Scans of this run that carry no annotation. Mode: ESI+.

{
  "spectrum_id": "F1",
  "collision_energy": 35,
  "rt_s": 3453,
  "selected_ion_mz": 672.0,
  "masses": [246.0, 297.4, 353.2, 421.9, 424.7, 433.5, 459.2, 492.1, 496.8, 508.5, 509.5, 526.2, 547.9, 582.7, 593.4, 597.0, 622.1, 628.9, 636.3, 639.1, 640.5, 651.3, 654.3],
  "heights": [29, 5, 13, 24, 4, 20, 6, 26, 50, 13, 30, 5, 17, 11, 6, 6, 12, 19, 16, 67, 18, 23, 100]
}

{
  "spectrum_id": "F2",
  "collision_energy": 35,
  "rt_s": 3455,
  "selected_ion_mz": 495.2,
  "masses": [145.2, 177.0, 204.1, 205.7, 229.0, 271.1, 350.9, 353.5, 365.1, 369.3, 379.2, 383.3, 407.4, 425.3, 431.3, 435.4, 437.3, 451.2, 452.4, 454.0, 454.9, 459.3, 463.3, 467.0, 472.0, 477.2, 481.1, 487.3],
  "heights": [12, 14, 12, 9, 11, 15, 39, 9, 13, 12, 20, 24, 16, 15, 13, 29, 34, 17, 9, 10, 8, 37, 12, 8, 8, 100, 19, 36]
}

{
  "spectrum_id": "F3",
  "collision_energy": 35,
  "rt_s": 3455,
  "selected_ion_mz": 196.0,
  "masses": [109.3, 110.0, 121.9, 125.8, 133.2, 134.0, 135.9, 137.0, 138.0, 139.0, 152.1, 153.0, 154.8, 166.2, 167.0, 168.1, 172.8, 177.0, 178.1, 179.1],
  "heights": [5, 4, 5, 6, 8, 4, 3, 8, 11, 37, 3, 7, 100, 7, 4, 11, 4, 5, 36, 3]
}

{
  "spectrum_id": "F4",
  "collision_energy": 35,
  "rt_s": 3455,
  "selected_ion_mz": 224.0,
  "masses": [178.0, 180.1, 182.8, 188.3, 200.2, 200.8, 206.0, 207.0, 208.0],
  "heights": [5, 4, 100, 5, 4, 5, 13, 10, 16]
}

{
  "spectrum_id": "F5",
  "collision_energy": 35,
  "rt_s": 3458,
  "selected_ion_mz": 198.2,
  "masses": [66.8, 68.9, 70.8, 71.9, 78.9, 80.8, 82.9, 84.0, 85.9, 93.0, 95.0, 96.8, 100.0, 107.0, 108.9, 109.9, 110.9, 113.9, 121.0, 124.0, 125.0, 128.0, 135.0, 139.0, 156.0, 157.0, 163.0, 180.0],
  "heights": [21, 47, 16, 9, 20, 49, 89, 8, 17, 43, 50, 100, 29, 43, 14, 9, 35, 40, 56, 7, 20, 26, 10, 10, 17, 8, 8, 34]
}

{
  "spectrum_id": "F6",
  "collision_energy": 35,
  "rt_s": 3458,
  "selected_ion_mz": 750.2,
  "masses": [287.4, 359.0, 427.1, 499.1, 523.4, 572.8, 588.1, 595.0, 651.7, 658.1, 667.6, 689.2, 703.8, 714.5, 722.3, 731.2, 731.9, 732.7],
  "heights": [25, 32, 18, 63, 57, 49, 23, 25, 22, 30, 11, 7, 36, 54, 53, 100, 28, 24]
}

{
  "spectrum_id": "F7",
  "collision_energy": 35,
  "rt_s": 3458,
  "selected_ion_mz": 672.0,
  "masses": [191.1, 289.2, 313.2, 371.4, 387.2, 425.5, 446.6, 457.1, 491.3, 492.4, 509.2, 524.3, 525.4, 547.5, 551.5, 566.2, 573.6, 581.3, 594.9, 626.5, 635.3, 639.6, 640.4, 643.1, 644.3, 652.9, 654.1, 659.1],
  "heights": [31, 20, 16, 40, 24, 15, 22, 17, 23, 15, 82, 18, 35, 63, 28, 16, 54, 14, 18, 42, 20, 67, 62, 61, 30, 100, 82, 48]
}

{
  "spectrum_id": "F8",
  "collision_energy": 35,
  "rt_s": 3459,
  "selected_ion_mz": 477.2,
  "masses": [137.0, 139.0, 142.8, 151.0, 163.9, 176.8, 201.0, 296.9, 300.4, 313.1, 329.1, 332.2, 364.9, 377.2, 393.3, 401.2, 403.5, 417.5, 419.3, 423.1, 428.4, 430.6, 432.3, 441.2, 449.1, 459.3, 460.1, 472.1],
  "heights": [10, 17, 14, 15, 9, 10, 20, 31, 12, 45, 23, 28, 21, 9, 51, 14, 11, 9, 12, 18, 11, 18, 17, 34, 43, 100, 37, 24]
}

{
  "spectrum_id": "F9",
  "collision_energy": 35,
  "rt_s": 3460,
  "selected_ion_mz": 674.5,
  "masses": [375.5, 408.2, 425.3, 426.2, 513.3, 537.4, 551.2, 552.5, 555.9, 581.8, 598.5, 600.3, 610.2, 617.0, 620.6, 623.6, 628.0, 629.5, 636.0, 638.4, 641.8, 642.5, 643.9, 653.3, 655.7, 656.4],
  "heights": [17, 13, 6, 13, 7, 7, 28, 13, 16, 25, 6, 14, 22, 11, 63, 56, 14, 9, 18, 7, 19, 58, 13, 22, 100, 62]
}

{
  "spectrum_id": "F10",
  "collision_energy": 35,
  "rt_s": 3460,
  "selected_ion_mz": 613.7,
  "masses": [221.3, 251.4, 288.6, 298.9, 303.1, 341.0, 345.3, 352.7, 355.1, 379.4, 409.3, 423.2, 426.8, 481.2, 482.7, 492.3, 498.4, 521.6, 540.8, 553.3, 555.1, 565.2, 577.1, 578.4, 586.5, 595.0, 596.0, 610.4],
  "heights": [8, 8, 17, 36, 7, 6, 8, 17, 15, 14, 8, 15, 8, 8, 12, 8, 8, 20, 16, 23, 23, 9, 62, 5, 10, 100, 29, 11]
}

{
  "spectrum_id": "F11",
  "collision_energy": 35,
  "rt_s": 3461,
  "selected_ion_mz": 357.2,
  "masses": [315.7, 321.3, 339.2],
  "heights": [4, 10, 100]
}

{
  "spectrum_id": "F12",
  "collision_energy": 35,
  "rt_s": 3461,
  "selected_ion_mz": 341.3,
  "masses": [120.9, 123.0, 135.0, 149.0, 247.1, 269.0, 283.2, 305.3, 323.3],
  "heights": [3, 4, 7, 4, 4, 4, 4, 6, 100]
}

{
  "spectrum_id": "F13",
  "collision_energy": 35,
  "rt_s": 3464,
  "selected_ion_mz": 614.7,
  "masses": [180.9, 280.0, 308.4, 326.1, 342.1, 353.2, 360.8, 385.3, 392.5, 395.3, 409.1, 416.5, 436.0, 452.2, 485.1, 505.0, 507.9, 514.8, 517.0, 569.0, 578.1, 578.8, 581.1, 583.0, 596.2, 597.1, 614.3],
  "heights": [25, 7, 8, 23, 7, 16, 33, 10, 28, 22, 13, 18, 17, 56, 13, 9, 12, 20, 8, 20, 8, 30, 9, 48, 100, 55, 31]
}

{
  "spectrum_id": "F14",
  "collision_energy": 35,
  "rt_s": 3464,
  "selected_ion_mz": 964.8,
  "masses": [360.4, 657.1, 802.6, 936.4, 946.5, 950.1, 956.4],
  "heights": [70, 18, 23, 70, 92, 53, 100]
}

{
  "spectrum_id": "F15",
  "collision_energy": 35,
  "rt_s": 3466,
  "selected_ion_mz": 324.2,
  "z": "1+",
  "masses": [212.1, 268.1],
  "heights": [4, 100]
}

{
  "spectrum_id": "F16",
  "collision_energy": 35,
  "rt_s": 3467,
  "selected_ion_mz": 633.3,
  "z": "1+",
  "masses": [510.4, 583.3, 601.3],
  "heights": [9, 5, 100]
}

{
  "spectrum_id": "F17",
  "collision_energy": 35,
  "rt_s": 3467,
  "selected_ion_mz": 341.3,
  "masses": [135.1, 146.8, 189.1, 217.1, 247.2, 283.1, 305.4, 323.3],
  "heights": [6, 3, 3, 4, 6, 4, 8, 100]
}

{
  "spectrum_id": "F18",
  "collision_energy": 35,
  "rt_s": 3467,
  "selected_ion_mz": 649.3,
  "masses": [277.1, 305.3, 313.0, 315.2, 316.2, 337.4, 345.2, 352.1, 352.9, 385.4, 386.8, 447.2, 452.1, 464.1, 496.2, 510.4, 512.2, 526.2, 540.9, 573.2, 578.9, 599.2, 603.0, 613.3, 615.1, 617.2, 630.3, 631.2],
  "heights": [4, 4, 15, 3, 7, 4, 8, 4, 5, 6, 4, 4, 5, 4, 69, 8, 3, 46, 4, 18, 12, 22, 4, 8, 4, 100, 9, 87]
}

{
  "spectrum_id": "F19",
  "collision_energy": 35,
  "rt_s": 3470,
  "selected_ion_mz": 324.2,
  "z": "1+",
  "masses": [212.0, 268.1],
  "heights": [3, 100]
}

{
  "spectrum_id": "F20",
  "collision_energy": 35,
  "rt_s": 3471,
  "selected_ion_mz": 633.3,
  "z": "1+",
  "masses": [510.3, 583.5, 601.3],
  "heights": [7, 4, 100]
}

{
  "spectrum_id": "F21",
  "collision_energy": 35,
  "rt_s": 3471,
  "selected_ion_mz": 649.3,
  "masses": [287.1, 303.0, 313.0, 345.1, 365.2, 447.4, 469.0, 496.2, 510.2, 514.3, 524.3, 525.0, 526.1, 526.9, 528.4, 549.7, 573.2, 577.0, 583.1, 591.3, 599.2, 613.2, 613.9, 617.2, 621.7, 629.4, 631.1, 631.9],
  "heights": [5, 10, 6, 14, 5, 6, 6, 33, 10, 14, 7, 10, 59, 20, 5, 7, 21, 5, 4, 4, 16, 8, 7, 100, 4, 5, 18, 5]
}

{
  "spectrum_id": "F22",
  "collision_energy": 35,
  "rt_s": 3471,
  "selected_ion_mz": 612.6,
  "masses": [295.1, 301.1, 313.1, 335.3, 369.4, 373.0, 383.1, 451.3, 475.0, 477.3, 501.1, 520.4, 544.2, 549.2, 550.1, 555.4, 562.9, 566.3, 567.5, 568.3, 569.4, 576.2, 581.2, 582.3, 587.7, 588.4, 594.4, 595.4],
  "heights": [10, 10, 9, 15, 15, 23, 8, 14, 11, 9, 7, 10, 27, 7, 10, 19, 7, 8, 7, 15, 7, 6, 9, 11, 7, 33, 100, 21]
}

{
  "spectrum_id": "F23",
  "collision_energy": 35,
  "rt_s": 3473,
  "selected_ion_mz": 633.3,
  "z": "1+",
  "masses": [510.3, 583.3, 601.2],
  "heights": [5, 3, 100]
}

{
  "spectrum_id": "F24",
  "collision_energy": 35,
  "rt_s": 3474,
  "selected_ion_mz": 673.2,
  "masses": [253.0, 267.2, 268.5, 309.0, 325.7, 328.8, 341.1, 369.1, 427.1, 455.9, 469.1, 553.1, 564.5, 566.9, 577.0, 618.4, 627.6, 629.3, 636.5, 637.5, 641.3, 645.9, 655.0, 655.6, 656.8, 673.2],
  "heights": [8, 5, 10, 7, 18, 12, 7, 10, 12, 5, 13, 24, 5, 16, 32, 6, 12, 15, 29, 37, 75, 7, 100, 20, 11, 33]
}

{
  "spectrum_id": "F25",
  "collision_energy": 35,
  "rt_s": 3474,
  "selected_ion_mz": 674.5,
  "masses": [208.7, 309.3, 313.1, 315.0, 383.5, 408.0, 447.5, 493.7, 494.4, 502.2, 508.2, 550.9, 558.2, 601.9, 603.0, 603.6, 614.3, 626.4, 628.2, 638.3, 639.2, 642.3, 644.0, 655.8, 656.6, 674.8],
  "heights": [28, 39, 19, 22, 13, 31, 23, 16, 26, 27, 16, 40, 14, 71, 21, 12, 38, 52, 16, 10, 46, 100, 14, 50, 34, 12]
}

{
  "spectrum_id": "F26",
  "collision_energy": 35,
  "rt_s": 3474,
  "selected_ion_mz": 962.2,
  "masses": [542.1, 637.7, 799.5, 861.1, 880.6, 900.8],
  "heights": [12, 100, 32, 25, 54, 11]
}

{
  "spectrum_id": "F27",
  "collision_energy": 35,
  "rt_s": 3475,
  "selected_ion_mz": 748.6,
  "masses": [399.0, 603.6, 611.0, 632.0, 633.0, 635.7, 663.6, 688.7, 694.1, 710.0, 730.1, 731.2],
  "heights": [36, 40, 20, 83, 52, 87, 74, 95, 23, 35, 100, 36]
}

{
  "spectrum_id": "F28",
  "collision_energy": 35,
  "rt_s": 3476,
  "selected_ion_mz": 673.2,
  "masses": [211.1, 348.8, 403.2, 407.1, 429.2, 434.3, 487.0, 501.8, 523.8, 541.5, 545.3, 550.0, 551.2, 587.2, 595.7, 597.3, 613.2, 614.2, 628.6, 633.2, 636.4, 640.0, 641.2, 650.0, 653.1, 655.1, 655.7, 656.9],
  "heights": [7, 9, 14, 9, 24, 24, 26, 40, 9, 8, 35, 13, 33, 12, 16, 30, 43, 30, 13, 21, 18, 10, 100, 9, 87, 67, 8, 29]
}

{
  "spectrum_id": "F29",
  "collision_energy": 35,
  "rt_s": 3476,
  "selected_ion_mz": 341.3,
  "masses": [247.3, 323.2],
  "heights": [9, 100]
}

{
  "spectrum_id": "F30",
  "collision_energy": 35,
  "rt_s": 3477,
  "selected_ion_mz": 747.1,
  "masses": [299.4, 415.2, 508.9, 526.9, 567.3, 585.5, 587.0, 617.8, 648.3, 669.4, 671.2, 683.2, 686.3, 689.5, 698.6, 701.0, 703.4, 707.8, 714.3, 726.2, 728.4, 729.2],
  "heights": [6, 8, 11, 6, 32, 6, 7, 13, 9, 13, 11, 19, 30, 28, 7, 9, 6, 6, 17, 11, 61, 100]
}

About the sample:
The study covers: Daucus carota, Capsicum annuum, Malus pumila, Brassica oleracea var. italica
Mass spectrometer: LTQ-FT (Thermo Fisher Scientific)
Sample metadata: organism: Cucurbita maxima; isolate: KDRI2022_SE62_KP014; tissue: fruit
Data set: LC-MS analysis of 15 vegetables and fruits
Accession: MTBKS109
